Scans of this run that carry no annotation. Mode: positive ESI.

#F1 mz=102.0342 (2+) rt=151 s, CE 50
120.024 (221), 97.008 (999), 88.024 (539), 79.018 (628), 78.998 (216), 76.516 (201), 67.511 (231), 60.958 (252), 56.966 (657), 55.055 (148)

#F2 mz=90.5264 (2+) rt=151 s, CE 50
131.974 (75), 113.964 (123), 88.024 (206), 87.005 (184), 79.018 (323), 76.516 (202), 70.013 (45), 67.511 (362), 58.505 (70), 56.966 (999)

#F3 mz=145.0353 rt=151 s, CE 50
122.019 (635), 121.966 (999), 103.956 (46), 97.008 (95), 84.960 (72), 62.930 (407)

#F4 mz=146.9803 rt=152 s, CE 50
142.026 (40), 124.015 (268), 123.965 (999), 122.019 (43), 121.966 (50), 105.954 (42), 91.055 (41), 64.928 (379)

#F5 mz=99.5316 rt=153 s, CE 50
97.010 (133), 96.010 (127), 88.005 (191), 87.005 (999), 77.999 (62), 71.050 (47), 57.045 (88), 56.966 (110)

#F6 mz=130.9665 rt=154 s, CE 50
130.967 (52), 125.961 (234), 120.024 (184), 107.951 (179), 97.008 (999), 89.940 (183), 88.953 (62), 78.998 (166), 72.938 (59), 71.930 (232)

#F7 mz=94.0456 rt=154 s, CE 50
80.035 (328), 71.030 (999), 62.025 (49)

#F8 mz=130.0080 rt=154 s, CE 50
120.024 (201), 97.008 (999), 88.953 (75), 78.998 (137), 55.935 (101)

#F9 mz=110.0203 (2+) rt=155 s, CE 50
128.019 (153), 123.014 (210), 118.035 (312), 105.004 (999), 100.025 (730), 87.005 (555), 86.993 (576), 82.014 (120), 68.983 (252), 67.055 (211)

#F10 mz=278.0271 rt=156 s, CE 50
250.005 (999), 231.995 (886), 213.984 (63), 84.960 (58), 73.992 (51), 56.966 (218)

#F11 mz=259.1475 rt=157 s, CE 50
212.950 (202), 185.146 (161), 177.126 (999), 176.119 (793), 162.102 (179), 114.092 (370), 102.971 (190), 94.979 (178), 84.960 (835), 80.948 (215)

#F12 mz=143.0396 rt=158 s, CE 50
137.998 (227), 131.974 (500), 120.024 (564), 119.988 (160), 118.968 (193), 113.964 (999), 97.008 (283), 90.948 (402), 72.938 (887), 56.943 (684)

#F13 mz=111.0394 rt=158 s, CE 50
106.004 (112), 105.004 (999), 100.025 (539), 97.010 (166), 96.010 (62), 88.005 (263), 87.005 (355), 86.993 (458), 82.014 (114), 68.983 (210)

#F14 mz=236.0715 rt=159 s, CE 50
220.745 (200), 212.940 (115), 198.774 (104), 185.932 (115), 179.107 (306), 132.136 (103), 131.974 (295), 113.964 (260), 84.960 (999), 57.071 (519)

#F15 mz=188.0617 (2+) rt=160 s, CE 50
250.006 (999), 231.995 (802), 219.312 (274), 136.953 (156), 128.951 (177), 123.946 (160), 105.935 (195), 90.948 (239), 57.071 (342), 55.935 (599)

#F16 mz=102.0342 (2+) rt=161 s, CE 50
120.024 (174), 97.008 (999), 88.024 (577), 79.018 (674), 78.998 (222), 76.516 (137), 67.511 (237), 60.958 (274), 56.966 (645), 55.055 (134)

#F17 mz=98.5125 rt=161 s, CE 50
87.005 (269), 56.966 (999)

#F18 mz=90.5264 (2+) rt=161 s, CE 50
131.974 (64), 113.964 (112), 88.024 (229), 87.005 (181), 79.018 (279), 76.516 (231), 67.511 (292), 58.505 (62), 56.966 (999)

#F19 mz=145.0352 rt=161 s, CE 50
122.019 (595), 121.966 (999), 97.008 (78), 84.960 (69), 62.930 (336)

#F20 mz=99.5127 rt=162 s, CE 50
97.010 (156), 96.010 (175), 88.005 (172), 87.005 (999), 77.999 (77), 71.050 (62), 57.045 (65), 56.966 (115)

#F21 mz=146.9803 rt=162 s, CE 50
142.026 (42), 124.015 (262), 123.965 (999), 122.970 (41), 121.967 (42), 105.954 (43), 91.055 (54), 64.928 (399)

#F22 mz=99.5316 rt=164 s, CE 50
97.010 (172), 96.010 (171), 88.005 (210), 87.005 (999), 77.999 (67), 71.050 (47), 57.045 (67), 56.966 (112)

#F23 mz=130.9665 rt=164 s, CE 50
130.967 (59), 125.961 (218), 120.024 (175), 107.951 (177), 97.008 (999), 89.940 (167), 88.953 (62), 78.998 (118), 72.938 (51), 71.930 (220)

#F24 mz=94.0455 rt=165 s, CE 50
80.035 (271), 71.030 (999), 62.025 (50)

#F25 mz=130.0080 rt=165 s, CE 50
120.024 (177), 97.008 (999), 88.953 (86), 78.998 (148), 55.935 (110)

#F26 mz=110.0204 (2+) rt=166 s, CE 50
123.014 (247), 118.035 (268), 105.004 (999), 100.025 (597), 87.005 (503), 86.993 (475), 82.014 (132), 81.070 (125), 68.983 (236), 67.055 (164)

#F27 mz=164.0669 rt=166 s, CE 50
135.044 (69), 118.968 (54), 118.035 (561), 116.966 (87), 105.034 (166), 100.025 (999), 84.960 (80), 82.014 (171), 79.055 (69), 55.935 (70)

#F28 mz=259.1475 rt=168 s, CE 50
128.121 (242), 112.125 (250), 105.032 (249), 90.962 (222), 84.960 (999), 81.036 (253)

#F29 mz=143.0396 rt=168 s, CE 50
137.998 (216), 131.974 (535), 120.024 (633), 119.988 (127), 118.968 (188), 113.964 (999), 97.008 (295), 90.948 (405), 72.938 (848), 56.943 (659)

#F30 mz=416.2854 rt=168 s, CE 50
254.304 (346), 194.951 (376), 194.770 (369), 152.178 (314), 115.020 (399), 89.060 (999), 70.976 (311), 69.103 (330), 61.000 (306), 56.084 (350)

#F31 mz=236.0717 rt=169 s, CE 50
179.107 (506), 143.152 (116), 131.974 (374), 113.964 (423), 102.971 (253), 98.041 (152), 84.960 (999), 57.071 (537), 56.965 (160)

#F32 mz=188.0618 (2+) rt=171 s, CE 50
250.006 (999), 231.995 (719), 219.321 (170), 136.953 (133), 128.951 (171), 123.946 (141), 105.935 (191), 90.948 (338), 57.071 (326), 55.935 (674)

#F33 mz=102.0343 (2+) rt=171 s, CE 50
120.024 (160), 97.008 (999), 88.024 (414), 79.018 (610), 78.998 (180), 76.516 (115), 67.511 (166), 60.958 (234), 56.966 (627), 55.055 (162)

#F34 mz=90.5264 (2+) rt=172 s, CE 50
131.974 (60), 113.964 (110), 88.024 (178), 87.005 (181), 79.018 (294), 76.516 (205), 70.013 (41), 67.511 (334), 58.505 (77), 56.966 (999)

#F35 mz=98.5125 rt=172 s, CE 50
87.005 (291), 56.966 (999)

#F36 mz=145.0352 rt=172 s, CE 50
122.019 (576), 121.966 (999), 97.008 (89), 84.960 (50), 62.930 (355)

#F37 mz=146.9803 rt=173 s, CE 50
142.025 (48), 124.015 (214), 123.965 (999), 122.970 (63), 122.019 (42), 121.966 (50), 64.928 (326)

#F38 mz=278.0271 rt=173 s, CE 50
250.006 (999), 235.169 (45), 231.995 (932), 213.984 (98), 84.960 (97), 56.966 (135)

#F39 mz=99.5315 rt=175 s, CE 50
97.010 (145), 96.010 (172), 88.005 (169), 87.005 (999), 77.999 (80), 72.938 (51), 71.050 (50), 57.045 (77), 56.966 (102)

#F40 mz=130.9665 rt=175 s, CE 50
130.967 (47), 125.961 (176), 120.024 (176), 107.951 (180), 97.008 (999), 89.940 (157), 88.953 (66), 78.998 (146), 72.938 (61), 71.930 (196)

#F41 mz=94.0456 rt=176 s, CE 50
80.035 (267), 71.030 (999)

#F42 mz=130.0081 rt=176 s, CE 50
120.024 (181), 97.008 (999), 88.953 (84), 78.998 (152), 55.935 (84)

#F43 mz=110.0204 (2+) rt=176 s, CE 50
123.014 (231), 118.035 (354), 105.004 (999), 100.025 (674), 96.010 (160), 87.005 (566), 86.993 (523), 82.014 (148), 68.983 (244), 67.055 (141)

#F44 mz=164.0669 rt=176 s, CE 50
145.065 (53), 118.967 (62), 118.035 (502), 116.966 (80), 107.086 (62), 105.034 (170), 100.025 (999), 82.014 (126), 57.071 (50), 55.935 (62)

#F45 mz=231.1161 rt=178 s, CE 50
195.102 (180), 186.082 (178), 105.980 (171), 96.961 (157), 95.050 (257), 84.960 (999)

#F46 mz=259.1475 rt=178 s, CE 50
192.921 (239), 102.971 (198), 84.960 (999), 63.021 (195)

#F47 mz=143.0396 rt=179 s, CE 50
137.999 (179), 131.974 (529), 120.024 (762), 119.988 (157), 118.967 (192), 113.964 (999), 97.008 (355), 90.948 (546), 72.938 (924), 56.943 (727)

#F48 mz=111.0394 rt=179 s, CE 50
106.004 (147), 105.004 (999), 100.025 (670), 97.010 (264), 88.005 (338), 87.994 (87), 87.005 (563), 86.993 (600), 82.014 (150), 68.983 (236)

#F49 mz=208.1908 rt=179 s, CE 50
190.843 (197), 190.033 (266), 184.969 (939), 174.985 (999), 149.940 (405), 149.060 (911), 137.006 (363), 107.049 (251), 84.960 (756), 68.069 (203)

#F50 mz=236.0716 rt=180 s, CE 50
220.746 (384), 215.968 (140), 179.107 (257), 131.974 (292), 113.964 (440), 105.070 (134), 102.971 (184), 84.960 (999), 71.913 (116), 57.071 (588)

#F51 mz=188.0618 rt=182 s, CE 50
146.962 (143), 136.953 (194), 128.951 (223), 123.946 (139), 113.964 (186), 105.935 (155), 90.948 (536), 57.071 (458), 56.966 (124), 55.935 (999)

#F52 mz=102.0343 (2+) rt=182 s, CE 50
120.024 (177), 97.008 (999), 88.024 (494), 79.018 (649), 78.998 (224), 76.516 (149), 67.511 (136), 60.958 (250), 56.966 (579), 55.055 (140)

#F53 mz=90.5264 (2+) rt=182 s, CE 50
131.974 (65), 113.964 (123), 88.024 (181), 87.005 (179), 79.018 (282), 76.516 (182), 70.013 (42), 67.511 (343), 58.505 (70), 56.966 (999)

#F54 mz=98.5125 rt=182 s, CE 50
96.010 (41), 87.005 (294), 56.966 (999)

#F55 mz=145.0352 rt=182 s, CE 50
122.019 (599), 121.966 (999), 97.008 (96), 84.960 (53), 62.930 (368)

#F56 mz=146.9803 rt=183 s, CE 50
124.015 (226), 123.965 (999), 64.928 (374)

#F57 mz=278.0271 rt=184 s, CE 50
268.016 (46), 250.006 (999), 235.170 (59), 231.995 (945), 219.969 (278), 213.984 (54), 102.971 (43), 84.960 (108), 73.992 (83), 56.966 (182)

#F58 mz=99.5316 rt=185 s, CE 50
97.010 (139), 96.010 (129), 88.005 (169), 87.005 (999), 77.999 (95), 72.938 (45), 71.050 (43), 57.046 (56), 56.966 (111)

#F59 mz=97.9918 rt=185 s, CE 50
56.966 (999)

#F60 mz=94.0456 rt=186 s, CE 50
80.035 (256), 71.030 (999)

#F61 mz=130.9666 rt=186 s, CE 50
130.967 (53), 125.961 (179), 120.024 (193), 107.951 (185), 97.008 (999), 89.940 (154), 88.953 (59), 78.998 (147), 72.938 (61), 71.930 (204)

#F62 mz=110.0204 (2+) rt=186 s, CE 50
128.020 (120), 123.014 (215), 118.035 (300), 105.004 (999), 100.025 (687), 87.005 (641), 86.993 (502), 82.014 (148), 68.983 (285), 67.055 (189)

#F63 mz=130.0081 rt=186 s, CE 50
120.024 (206), 97.008 (999), 88.953 (82), 78.998 (156), 55.935 (83)

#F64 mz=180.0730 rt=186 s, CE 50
174.985 (709), 151.092 (849), 132.959 (750), 120.053 (832), 118.035 (736), 102.949 (999), 100.025 (984), 96.938 (879), 95.050 (908), 57.071 (783)

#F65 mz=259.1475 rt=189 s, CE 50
225.140 (142), 220.252 (999), 215.993 (133), 215.045 (130), 128.151 (126), 106.118 (140), 102.971 (145), 102.896 (139), 84.960 (503), 74.931 (146)

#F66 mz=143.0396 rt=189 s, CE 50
137.998 (194), 131.974 (547), 120.024 (724), 119.988 (101), 118.968 (190), 113.964 (999), 97.008 (306), 90.948 (468), 72.938 (938), 56.943 (843)

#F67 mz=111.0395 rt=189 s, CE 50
106.004 (142), 105.004 (999), 101.025 (80), 100.025 (640), 97.010 (308), 88.005 (316), 87.005 (753), 86.993 (613), 82.014 (146), 68.983 (286)

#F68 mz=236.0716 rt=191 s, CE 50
220.748 (133), 179.107 (324), 167.165 (108), 131.974 (371), 113.964 (242), 102.971 (167), 86.097 (109), 84.960 (999), 76.014 (110), 57.071 (516)

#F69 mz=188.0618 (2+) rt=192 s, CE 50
250.006 (999), 231.995 (754), 219.316 (316), 135.946 (147), 128.951 (164), 123.946 (142), 105.935 (207), 90.948 (309), 57.071 (373), 55.935 (653)

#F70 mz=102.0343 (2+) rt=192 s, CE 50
120.024 (151), 97.008 (999), 88.024 (692), 79.018 (642), 78.998 (197), 76.516 (158), 67.511 (234), 60.958 (240), 56.966 (722), 55.055 (126)

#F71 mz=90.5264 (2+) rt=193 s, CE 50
131.974 (71), 113.964 (123), 88.024 (225), 87.005 (176), 79.018 (326), 76.516 (202), 70.013 (41), 67.511 (338), 58.505 (60), 56.966 (999)

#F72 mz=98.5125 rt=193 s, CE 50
87.005 (272), 56.966 (999)

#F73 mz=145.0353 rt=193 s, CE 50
122.019 (617), 121.966 (999), 103.956 (42), 97.008 (93), 84.960 (50), 62.930 (357)

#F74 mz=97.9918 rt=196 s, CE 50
56.966 (999)

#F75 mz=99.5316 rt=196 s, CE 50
97.010 (134), 96.010 (151), 88.005 (144), 87.005 (999), 77.999 (65), 71.050 (40), 57.045 (57), 56.966 (105)

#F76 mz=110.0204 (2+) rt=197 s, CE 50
123.014 (180), 118.035 (351), 113.964 (199), 105.004 (999), 100.025 (701), 96.010 (182), 87.005 (843), 86.993 (506), 68.983 (247), 67.055 (261)

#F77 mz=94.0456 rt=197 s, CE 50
80.035 (284), 71.030 (999), 62.025 (42)

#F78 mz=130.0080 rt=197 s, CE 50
120.024 (183), 97.008 (999), 88.953 (73), 78.998 (142), 55.935 (92)

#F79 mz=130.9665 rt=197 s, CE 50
130.966 (52), 125.961 (185), 120.024 (189), 107.951 (169), 97.008 (999), 89.940 (140), 88.953 (58), 78.998 (142), 72.938 (54), 71.930 (199)

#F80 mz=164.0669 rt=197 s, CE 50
139.982 (50), 118.968 (88), 118.035 (487), 116.967 (112), 107.086 (82), 105.034 (120), 100.025 (999), 84.960 (70), 82.014 (113), 80.946 (51)

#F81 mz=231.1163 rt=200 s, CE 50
162.913 (281), 128.046 (290), 108.132 (300), 95.050 (562), 84.960 (999), 77.997 (306), 61.083 (296)

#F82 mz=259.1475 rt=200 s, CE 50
220.094 (277), 100.857 (254), 90.903 (255), 84.960 (999), 74.932 (352), 73.880 (241)

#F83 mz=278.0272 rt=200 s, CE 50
273.804 (43), 268.015 (44), 250.006 (999), 231.995 (879), 219.199 (296), 213.985 (100), 179.107 (40), 84.960 (150), 73.992 (90), 56.966 (172)

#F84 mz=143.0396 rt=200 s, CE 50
137.998 (135), 131.974 (517), 120.024 (757), 119.988 (177), 118.967 (169), 113.964 (999), 97.008 (383), 90.948 (461), 72.938 (863), 56.943 (640)

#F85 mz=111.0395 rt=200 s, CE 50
106.004 (115), 105.004 (999), 100.025 (563), 97.010 (382), 96.010 (127), 88.005 (479), 87.005 (844), 86.993 (541), 82.014 (129), 68.983 (252)

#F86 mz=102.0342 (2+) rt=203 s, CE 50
120.024 (175), 97.008 (884), 88.024 (845), 79.018 (999), 78.998 (200), 76.516 (231), 67.511 (315), 60.958 (275), 56.966 (954), 55.055 (142)

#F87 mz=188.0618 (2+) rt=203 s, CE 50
250.006 (999), 231.995 (856), 219.309 (183), 136.953 (131), 128.951 (144), 123.945 (162), 105.935 (170), 90.948 (289), 57.071 (351), 55.935 (556)

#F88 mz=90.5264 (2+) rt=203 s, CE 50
131.974 (58), 113.964 (98), 88.024 (224), 87.005 (148), 79.018 (228), 76.516 (233), 67.511 (270), 58.505 (57), 56.966 (999)

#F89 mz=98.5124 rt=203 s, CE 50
87.005 (232), 56.966 (999)

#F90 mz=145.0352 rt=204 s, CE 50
122.019 (448), 121.966 (999), 97.008 (75), 84.960 (46), 62.930 (326)

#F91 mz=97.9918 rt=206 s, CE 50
56.966 (999)

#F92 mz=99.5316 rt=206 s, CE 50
97.010 (88), 96.010 (159), 88.005 (107), 87.005 (999), 77.999 (75), 57.045 (59), 56.966 (108)

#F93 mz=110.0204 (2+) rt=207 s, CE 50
123.014 (168), 118.035 (213), 113.964 (148), 105.004 (664), 100.025 (443), 96.010 (238), 87.005 (999), 86.993 (329), 68.983 (191), 67.055 (168)

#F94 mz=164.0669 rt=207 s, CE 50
164.071 (43), 139.982 (61), 118.967 (56), 118.035 (452), 116.966 (103), 105.034 (149), 100.025 (999), 82.014 (161), 80.946 (63), 55.935 (64)

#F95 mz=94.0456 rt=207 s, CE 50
80.035 (270), 71.030 (999)

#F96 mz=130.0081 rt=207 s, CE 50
120.024 (199), 97.008 (999), 88.953 (80), 78.998 (159), 55.935 (91)

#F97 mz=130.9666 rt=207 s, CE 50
125.961 (188), 120.024 (193), 107.951 (153), 97.008 (999), 89.940 (127), 88.953 (61), 78.998 (158), 72.938 (46), 71.930 (163)

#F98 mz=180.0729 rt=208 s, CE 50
164.040 (549), 155.934 (603), 132.959 (575), 120.053 (566), 119.049 (541), 95.049 (528), 83.930 (515), 58.066 (545), 57.071 (999), 56.966 (856)

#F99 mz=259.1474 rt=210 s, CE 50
153.155 (340), 84.960 (999), 74.028 (339), 61.084 (317)

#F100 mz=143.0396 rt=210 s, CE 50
137.998 (135), 131.974 (443), 120.024 (999), 119.988 (124), 118.968 (225), 113.964 (848), 97.008 (386), 90.948 (407), 72.938 (766), 56.943 (669)

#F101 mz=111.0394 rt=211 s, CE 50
105.004 (689), 100.025 (341), 97.010 (350), 96.010 (195), 88.005 (426), 87.005 (999), 86.993 (297), 82.014 (89), 68.983 (187), 55.055 (94)

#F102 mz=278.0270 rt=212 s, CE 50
250.006 (999), 231.995 (928), 219.249 (260), 213.984 (90), 210.018 (40), 101.932 (40), 84.960 (111), 73.992 (43), 56.966 (139)

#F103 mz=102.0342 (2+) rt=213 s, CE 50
120.024 (162), 97.008 (876), 88.024 (837), 79.018 (980), 78.998 (163), 76.516 (213), 67.511 (330), 60.958 (270), 56.966 (999), 55.055 (115)

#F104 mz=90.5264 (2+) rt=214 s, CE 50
131.974 (60), 113.964 (108), 88.024 (239), 87.005 (148), 79.018 (274), 76.516 (239), 67.511 (296), 58.505 (69), 56.966 (999)

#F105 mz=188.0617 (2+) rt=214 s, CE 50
250.006 (999), 231.995 (980), 221.929 (116), 136.953 (96), 128.951 (125), 123.945 (103), 105.935 (164), 90.948 (179), 57.071 (374), 55.935 (475)

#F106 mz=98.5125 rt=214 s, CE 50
87.005 (209), 56.966 (999)

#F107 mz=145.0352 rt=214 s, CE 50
122.019 (349), 121.966 (999), 97.008 (55), 62.930 (353)

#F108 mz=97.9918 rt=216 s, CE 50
56.966 (999)

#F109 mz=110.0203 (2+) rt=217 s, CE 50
219.872 (180), 131.974 (117), 118.035 (147), 113.964 (209), 105.004 (501), 100.025 (291), 96.010 (155), 87.005 (999), 86.993 (245), 68.983 (126)

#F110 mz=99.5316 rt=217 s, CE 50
97.010 (104), 96.010 (135), 88.005 (116), 87.005 (999), 77.999 (97), 71.050 (57), 57.045 (73), 56.966 (186)

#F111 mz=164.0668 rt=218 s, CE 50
135.044 (94), 118.035 (460), 116.966 (93), 107.050 (67), 105.034 (88), 100.025 (999), 82.014 (123), 79.055 (47)

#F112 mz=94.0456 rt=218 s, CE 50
80.035 (406), 71.030 (999)

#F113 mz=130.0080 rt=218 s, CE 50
120.024 (210), 97.008 (999), 88.953 (63), 78.998 (143), 55.935 (83)

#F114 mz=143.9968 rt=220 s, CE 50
137.998 (168), 120.024 (999), 119.988 (121), 119.961 (63), 116.972 (124), 101.950 (56), 97.008 (420), 84.960 (409), 78.997 (59), 60.951 (83)

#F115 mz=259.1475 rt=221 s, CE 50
150.984 (608), 132.033 (561), 126.138 (659), 105.849 (623), 84.960 (999), 80.948 (520)

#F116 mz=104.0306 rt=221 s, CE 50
99.003 (52), 97.008 (355), 84.960 (220), 81.015 (61), 78.998 (88), 62.930 (999), 61.040 (53), 60.958 (153), 58.066 (575), 57.076 (42)

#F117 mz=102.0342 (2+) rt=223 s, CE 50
120.024 (98), 97.029 (112), 97.008 (454), 88.024 (742), 79.018 (999), 78.998 (142), 76.516 (212), 67.511 (261), 60.958 (170), 56.966 (955)

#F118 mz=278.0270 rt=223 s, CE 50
268.016 (40), 250.006 (999), 231.995 (810), 213.985 (68), 195.975 (41), 84.960 (116), 73.992 (69), 56.966 (157)

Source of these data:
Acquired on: Thermo Q Exactive HF hybrid Orbitrap
Sample: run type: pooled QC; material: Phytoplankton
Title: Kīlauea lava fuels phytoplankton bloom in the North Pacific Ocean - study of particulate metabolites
